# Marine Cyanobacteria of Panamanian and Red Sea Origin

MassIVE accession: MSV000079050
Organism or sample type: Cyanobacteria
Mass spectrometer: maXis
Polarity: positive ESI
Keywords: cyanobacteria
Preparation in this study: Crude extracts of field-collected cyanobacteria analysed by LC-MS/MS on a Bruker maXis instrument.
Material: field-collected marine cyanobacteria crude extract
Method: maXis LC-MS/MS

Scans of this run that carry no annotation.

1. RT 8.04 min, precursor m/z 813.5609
173.114 6
419.251 9
428.727 8
536.370 5
562.855 6
563.503 10
570.856 7
571.825 8
584.871 11
723.988 7
813.568 100

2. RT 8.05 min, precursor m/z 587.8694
107.083 5
132.120 5
186.114 8
296.179 7
320.224 5
322.694 5
343.722 5
346.240 5
365.730 6
366.235 8
366.737 6
379.232 12
384.216 8
415.752 9
415.783 5
478.314 5
493.816 5
504.205 5
520.814 8
534.838 25
535.349 18
535.841 13
564.424 6
584.870 100
585.368 84
585.872 41
586.333 13
587.871 33

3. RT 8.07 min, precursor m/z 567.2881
128.106 7
156.102 8
158.118 18
183.148 11
186.112 60
187.116 6
199.144 8
211.144 13
227.177 6
281.184 5
293.175 6
296.195 6
299.197 6
318.731 6
338.243 20
409.280 9
412.283 100
413.284 23
421.242 5
451.328 5
494.270 5
522.367 21
523.378 7
549.253 7
550.257 6
564.850 15
565.355 14
567.297 43

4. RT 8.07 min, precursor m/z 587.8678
109.065 4
296.182 6
322.687 7
365.733 9
366.737 6
379.223 6
415.762 12
435.772 6
436.287 7
472.322 6
478.314 5
492.316 5
492.827 6
493.328 5
497.314 5
534.844 22
535.341 22
535.848 9
536.842 5
539.826 4
571.039 4
584.867 100
585.369 64
585.814 4
585.874 47
586.324 13
587.874 19

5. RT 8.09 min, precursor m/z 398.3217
152.146 7
183.118 7
249.087 7
319.207 9
320.294 40
321.288 10
334.310 28
338.305 63
339.308 31
340.316 9
356.310 7
356.342 6
363.313 13
365.313 5
380.315 100
381.319 42
382.324 10
383.351 12
396.236 7

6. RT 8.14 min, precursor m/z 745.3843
137.100 5
142.085 4
155.108 9
173.096 4
263.069 6
319.188 4
342.113 5
343.119 5
550.258 4
554.363 5
561.840 8
562.850 6
605.251 9
647.296 4
660.373 4
675.304 14
676.301 11
718.387 5
730.441 5
741.484 7
742.502 9
743.391 8
743.483 5
745.392 100

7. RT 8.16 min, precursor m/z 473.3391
160.172 7
225.069 6
434.258 19
448.312 6
455.328 6
463.827 7
473.344 100

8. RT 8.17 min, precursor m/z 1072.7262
168.102 15
183.111 12
227.175 30
282.181 13
285.217 23
293.184 10
296.197 17
298.216 10
324.230 11
395.263 38
396.274 12
398.262 10
409.283 23
410.298 18
424.318 15
451.324 10
551.381 20
552.377 15
561.847 13
622.434 10
664.456 18
665.467 12
777.559 16
778.556 22
1058.721 100
1059.722 59
1060.729 19
1072.731 46

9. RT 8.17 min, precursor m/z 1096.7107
451.327 5
553.860 9
554.359 11
554.859 8
561.845 24
562.345 11
562.852 5
563.383 6
676.463 12
1084.739 100
1085.741 48
1086.738 10
1094.723 15
1096.723 7

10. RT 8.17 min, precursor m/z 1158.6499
208.947 8
216.122 8
217.098 7
308.196 23
309.201 11
311.194 7
340.225 7
408.257 9
409.263 14
440.275 23
441.272 14
442.282 8
561.850 9
570.942 7
676.491 8
945.597 10
946.594 8
1096.674 7
1122.684 16
1123.679 18
1124.693 11
1125.707 7
1136.720 8
1152.753 13
1153.765 53
1154.765 100
1155.290 9
1155.773 43

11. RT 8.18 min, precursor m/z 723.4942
195.128 1
211.142 5
212.144 3
246.194 1
315.158 1
338.242 3
409.280 2
412.289 1
452.212 2
470.211 1
499.321 1
549.338 2
557.369 1
558.358 2
559.370 1
561.833 1
587.294 1
587.585 1
639.396 1
655.337 2
719.507 3
720.514 3
723.501 100

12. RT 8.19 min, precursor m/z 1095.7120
409.285 6
451.326 10
548.836 13
549.342 12
549.843 5
553.857 14
554.357 18
554.852 8
555.365 6
561.840 23
562.348 9
562.849 7
564.353 4
635.448 4
676.466 11
858.559 5
1084.737 100
1085.741 22
1091.724 4
1092.700 6
1095.725 28

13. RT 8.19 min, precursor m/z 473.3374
177.102 20
325.206 14
329.198 29
434.260 22
455.348 11
470.284 12
471.267 11
473.340 100

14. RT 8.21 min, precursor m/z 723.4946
128.105 1
156.100 2
183.150 2
207.089 2
211.146 2
294.262 2
338.245 3
339.248 2
353.234 1
441.284 2
511.358 2
557.361 3
618.396 1
693.503 1
719.504 3
720.349 2
720.501 3
721.502 2
723.501 100

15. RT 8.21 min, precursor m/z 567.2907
128.105 8
156.103 8
158.117 8
183.149 5
186.112 26
197.163 3
198.148 3
211.145 7
318.225 4
338.242 12
339.247 4
407.222 4
409.280 3
412.282 25
413.283 6
414.294 3
421.237 10
422.242 8
479.239 13
480.249 7
494.266 14
495.267 5
522.363 4
549.249 4
564.854 5
565.318 3
565.365 14
567.295 100

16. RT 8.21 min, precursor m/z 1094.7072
114.090 12
142.083 10
156.102 16
332.199 9
338.244 11
395.274 7
409.275 13
548.838 41
549.335 33
549.840 17
553.859 11
554.357 24
554.858 13
555.853 13
556.352 12
556.852 15
561.845 43
562.348 50
562.848 15
563.383 19
563.838 12
569.835 10
571.333 7
676.463 13
917.659 8
1072.723 8
1084.740 47
1094.713 100

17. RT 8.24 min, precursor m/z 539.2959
114.091 11
142.086 12
156.103 10
168.102 42
185.129 17
227.177 21
242.140 7
283.201 15
296.203 7
338.242 12
339.242 7
373.249 9
409.277 6
421.241 18
422.234 10
434.250 12
435.252 19
436.259 10
437.802 7
451.251 9
463.278 12
480.330 8
486.331 16
507.276 26
508.282 13
537.384 8
537.423 7
539.299 100

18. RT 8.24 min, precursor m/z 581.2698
149.109 9
179.047 10
190.168 8
193.089 9
246.151 9
309.190 10
322.680 9
342.703 9
430.285 8
434.202 10
448.227 15
461.194 10
476.223 29
477.223 13
489.231 15
492.309 13
510.391 9
524.478 9
532.266 9
534.234 12
534.843 21
535.230 9
537.272 10
549.251 100
550.253 37
551.255 10
577.842 9
581.275 21

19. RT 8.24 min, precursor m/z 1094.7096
128.104 6
156.100 9
173.151 5
283.199 9
296.197 4
338.239 5
340.250 4
409.274 5
469.286 4
548.843 3
549.334 4
549.830 4
554.373 4
555.352 7
561.843 11
562.351 4
563.370 5
577.392 5
578.386 3
600.845 5
635.448 4
676.470 8
789.538 3
803.633 4
1084.741 11
1091.657 3
1092.700 6
1094.719 100

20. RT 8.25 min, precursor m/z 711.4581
137.092 2
155.103 3
183.111 3
215.148 2
439.300 2
442.298 2
513.344 2
529.330 2
539.704 2
564.300 2
581.398 2
593.364 9
594.365 2
597.393 2
625.392 2
647.412 8
648.412 3
649.421 2
651.460 2
679.437 35
680.440 14
681.450 8
707.491 2
708.497 7
708.620 2
709.345 3
709.505 7
711.464 100

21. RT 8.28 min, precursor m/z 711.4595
117.075 1
155.107 2
183.099 2
210.174 1
228.133 1
267.156 1
302.181 1
357.234 1
399.251 1
458.314 1
469.321 2
499.329 3
500.317 1
533.259 1
593.367 10
594.367 3
615.381 3
616.403 1
647.414 5
648.417 2
650.425 1
679.438 27
680.437 10
681.444 8
707.492 1
708.500 14
709.498 7
711.464 100

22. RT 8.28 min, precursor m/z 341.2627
184.104 6
229.107 6
276.692 7
293.116 7
309.258 7
311.191 5
326.303 5
333.731 8
341.265 100

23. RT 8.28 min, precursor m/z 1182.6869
308.192 8
309.210 6
311.196 7
442.290 10
451.319 7
536.252 6
539.311 5
562.837 7
662.805 7
711.455 5
1094.736 8
1097.646 21
1098.656 9
1099.662 9
1182.703 100

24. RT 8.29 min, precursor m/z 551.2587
144.102 8
156.102 5
186.115 6
210.102 7
227.171 5
228.182 8
264.118 7
335.368 7
350.232 7
399.804 7
412.281 7
413.281 9
438.234 5
451.244 6
462.290 10
478.235 6
493.348 9
507.193 7
507.242 6
520.244 6
523.239 9
524.273 17
535.228 7
542.872 7
548.372 6
548.832 14
549.339 9
551.265 100

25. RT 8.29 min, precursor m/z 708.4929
135.078 8
137.097 8
155.105 30
169.120 14
183.100 9
209.118 12
227.165 6
261.151 13
267.162 6
351.220 10
383.239 7
389.276 7
465.301 13
497.325 10
498.326 7
529.359 12
530.347 7
593.360 38
594.372 11
615.389 8
647.414 38
648.409 12
657.453 10
658.460 7
679.439 100
680.444 39
681.443 7
708.500 55

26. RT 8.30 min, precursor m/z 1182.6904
163.116 6
184.097 5
311.194 6
312.187 4
401.241 8
440.269 8
534.256 4
540.307 4
549.249 6
550.262 4
567.318 4
599.832 4
603.262 5
701.232 6
712.480 5
902.534 4
1065.674 7
1076.621 4
1094.700 5
1097.646 16
1098.649 10
1099.656 14
1122.676 8
1123.682 6
1124.677 5
1150.666 6
1180.740 7
1182.697 100

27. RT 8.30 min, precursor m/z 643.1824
175.109 9
290.202 8
471.112 13
472.143 8
482.138 9
495.108 8
503.108 10
513.166 9
516.320 11
538.136 10
541.159 15
542.146 9
552.146 11
557.146 9
567.370 12
569.152 8
582.153 9
583.183 8
584.157 10
588.159 12
611.157 11
613.161 9
615.156 11
615.196 8
616.154 12
641.398 10
641.456 13
643.189 100

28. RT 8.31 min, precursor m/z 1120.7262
77.968 8
221.152 7
567.298 5
584.862 9
585.370 9
735.492 8
782.750 8
1102.034 7
1118.713 24
1120.731 100

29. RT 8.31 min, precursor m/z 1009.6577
555.851 12
561.846 7
565.157 8
607.836 8
683.872 6
792.475 5
989.698 7
991.511 9
1009.666 100

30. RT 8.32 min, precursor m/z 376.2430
125.064 5
143.069 8
147.117 10
211.245 8
334.155 5
342.135 7
342.226 5
356.317 19
358.295 8
361.301 5
373.669 7
374.228 11
374.325 14
376.244 100

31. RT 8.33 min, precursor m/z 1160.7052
165.095 6
184.094 10
211.143 8
216.123 11
243.170 7
264.207 7
308.196 100
309.201 25
310.199 7
311.198 50
312.202 11
343.222 10
408.249 27
409.253 11
440.273 93
441.276 30
491.283 6
535.217 6
549.240 11
609.273 7
672.411 6
721.437 8
818.501 7
819.509 10
945.603 13
946.594 9
947.592 10
1160.714 10

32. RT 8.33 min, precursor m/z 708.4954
127.110 10
131.082 10
155.107 17
157.136 8
163.111 8
169.123 10
183.099 9
195.136 8
218.072 8
223.150 8
235.128 9
267.130 8
267.158 12
319.183 9
355.221 11
498.327 9
499.336 9
529.353 14
561.368 9
565.364 8
593.365 34
594.375 16
647.411 17
648.410 21
679.437 100
680.445 18
681.455 15
708.501 58

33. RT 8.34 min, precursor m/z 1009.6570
195.130 5
257.180 8
440.296 7
974.500 7
1005.664 9
1009.664 100

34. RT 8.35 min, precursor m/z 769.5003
137.097 4
149.094 7
153.096 6
175.115 4
180.086 5
189.128 4
193.122 9
195.143 4
218.097 5
236.166 6
243.123 4
312.203 6
389.267 6
443.206 6
532.127 4
561.837 5
568.861 5
599.424 4
629.414 5
651.406 8
655.460 4
706.454 8
737.477 17
738.488 14
740.474 4
766.542 9
767.533 14
769.503 100

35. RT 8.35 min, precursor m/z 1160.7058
184.097 24
185.098 9
216.124 14
308.199 95
309.197 31
310.211 11
311.195 33
312.202 12
343.226 10
408.248 41
409.260 10
440.275 100
441.276 32
442.285 9
523.318 8
532.177 9
549.250 10
551.261 9
555.333 7
703.438 14
704.436 10
818.500 17
819.505 10
820.524 8
945.599 20
946.611 24
947.609 7
1160.711 10

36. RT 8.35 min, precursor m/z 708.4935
137.096 8
155.107 28
183.101 10
195.141 11
209.117 10
328.155 8
351.218 8
355.281 16
465.299 9
497.320 15
498.326 10
499.332 9
529.351 17
561.357 9
578.199 9
593.358 31
594.363 9
638.341 8
647.408 11
648.409 9
649.430 11
657.461 8
658.453 9
679.441 100
680.435 35
681.458 9
706.500 10
708.503 66

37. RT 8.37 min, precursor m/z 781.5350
137.136 4
143.104 4
183.118 3
196.083 4
215.075 4
223.115 4
289.691 4
374.686 5
473.219 3
474.244 5
515.338 3
523.322 3
547.229 3
576.246 3
615.423 4
619.230 3
622.225 6
645.351 4
697.435 4
711.486 4
727.489 4
745.515 4
766.387 3
766.957 4
777.552 5
778.448 3
779.533 6
781.543 100

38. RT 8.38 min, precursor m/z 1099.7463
128.102 7
156.103 32
182.113 10
183.119 10
199.141 9
225.158 12
226.161 9
227.172 17
281.184 21
283.200 10
295.201 8
312.226 11
324.229 8
338.249 13
409.284 19
412.276 15
451.328 7
577.399 18
578.391 10
635.442 7
690.479 11
691.488 9
1085.744 9
1094.724 47
1095.721 100
1096.728 77
1097.737 27
1099.752 42

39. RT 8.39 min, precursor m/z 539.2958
70.968 4
142.085 5
156.102 9
168.102 7
169.138 5
227.174 5
296.189 4
324.230 4
374.260 5
419.223 7
421.242 10
434.247 19
435.252 21
436.254 11
437.264 4
451.248 8
463.288 5
464.298 9
476.256 4
478.239 4
479.244 5
494.265 4
495.270 6
507.274 22
508.282 11
536.873 7
537.368 6
539.301 100

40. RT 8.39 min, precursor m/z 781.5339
97.104 5
177.107 6
267.165 5
323.179 4
343.148 5
430.148 6
577.242 7
639.357 5
669.298 6
711.393 4
711.467 8
712.475 4
745.385 4
779.231 4
781.541 100

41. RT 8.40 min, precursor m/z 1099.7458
156.103 21
209.160 7
225.162 7
227.174 8
281.184 24
283.202 11
284.205 10
312.229 7
313.247 8
340.257 7
409.281 18
410.289 8
412.279 8
423.293 7
426.299 8
451.326 9
481.328 7
555.841 8
577.405 15
578.398 9
690.473 20
691.487 8
803.561 11
1094.721 31
1095.721 100
1096.727 82
1097.731 40
1099.752 55

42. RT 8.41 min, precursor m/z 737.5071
138.097 5
159.117 7
163.113 9
251.170 9
279.192 9
285.172 5
287.090 8
324.699 7
391.288 8
397.667 8
454.795 8
559.914 8
597.257 5
597.388 9
651.380 14
715.240 5
737.517 100

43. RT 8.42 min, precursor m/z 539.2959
93.078 8
137.101 6
156.103 13
168.100 13
185.130 13
186.160 13
197.129 9
211.151 8
227.178 7
229.185 7
324.231 12
338.245 9
348.698 17
363.763 6
367.221 7
374.246 9
421.238 12
435.250 26
436.258 11
451.244 7
457.360 7
463.298 7
507.269 22
508.280 8
511.262 7
536.868 13
537.366 18
539.300 100

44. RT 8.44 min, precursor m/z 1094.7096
128.106 1
156.101 4
182.116 2
225.167 2
227.176 2
281.188 2
282.186 2
283.199 2
296.204 1
312.227 2
409.277 2
410.288 2
411.303 2
436.312 2
556.340 2
577.393 3
578.392 1
676.456 1
678.473 1
690.480 3
691.493 1
712.468 1
872.585 2
1072.741 2
1073.738 2
1074.738 2
1092.702 1
1094.720 100

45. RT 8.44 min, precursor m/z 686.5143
105.070 16
111.080 40
127.110 15
131.084 19
137.097 45
155.106 100
169.122 26
183.101 45
195.137 25
209.116 43
235.133 23
247.167 20
273.183 19
293.173 18
319.189 21
325.210 14
355.225 19
357.238 26
389.266 18
433.271 20
465.301 26
497.327 70
529.352 20
561.383 14
590.439 17
622.463 19
623.471 15
686.519 56

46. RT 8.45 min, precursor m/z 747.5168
111.079 26
137.098 42
149.094 38
155.106 100
163.112 27
169.125 26
183.102 27
195.140 44
209.117 41
235.133 34
316.095 25
377.232 28
413.263 27
457.186 32
459.298 33
523.343 44
524.343 31
555.363 37
556.372 26
593.323 26
629.365 27
657.371 30
659.374 43
691.395 37
692.421 26
721.438 28
744.556 34
745.564 31

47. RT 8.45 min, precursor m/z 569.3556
133.084 11
155.009 8
186.110 7
186.138 7
210.151 11
211.141 6
299.195 6
324.674 7
371.225 11
378.223 7
412.282 10
421.757 7
426.290 11
444.803 9
466.199 10
472.256 8
480.243 7
485.302 8
487.845 6
535.236 9
540.323 8
549.254 7
550.257 6
554.857 8
566.376 15
567.279 100
567.362 12
569.356 27

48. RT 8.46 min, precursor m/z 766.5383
129.167 9
155.105 24
169.122 13
181.124 8
183.098 13
235.133 7
237.169 8
241.163 8
265.183 10
413.270 10
435.262 9
460.286 8
465.340 10
555.375 25
568.773 9
651.413 37
652.414 21
705.445 23
715.508 12
720.821 8
727.434 9
737.481 100
738.488 25
739.350 9
739.509 14
764.372 9
764.438 15
766.540 97

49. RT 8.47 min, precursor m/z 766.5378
103.060 9
111.080 10
112.085 8
131.085 11
137.095 9
146.950 8
155.107 21
163.113 19
221.137 8
284.139 12
319.196 10
376.246 16
393.763 8
403.252 8
524.336 11
555.356 14
556.370 10
574.341 8
587.394 8
651.406 22
652.424 13
705.459 18
737.478 88
738.480 28
739.475 24
748.529 8
761.872 8
766.543 100

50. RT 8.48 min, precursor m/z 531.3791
213.160 7
268.152 7
296.194 5
307.690 7
322.169 6
326.216 7
360.256 10
362.237 9
424.800 7
452.319 6
512.333 7
529.315 5
529.401 9
529.871 7
531.385 100

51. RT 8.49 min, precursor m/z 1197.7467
630.342 100
631.344 30
632.341 60
633.342 19
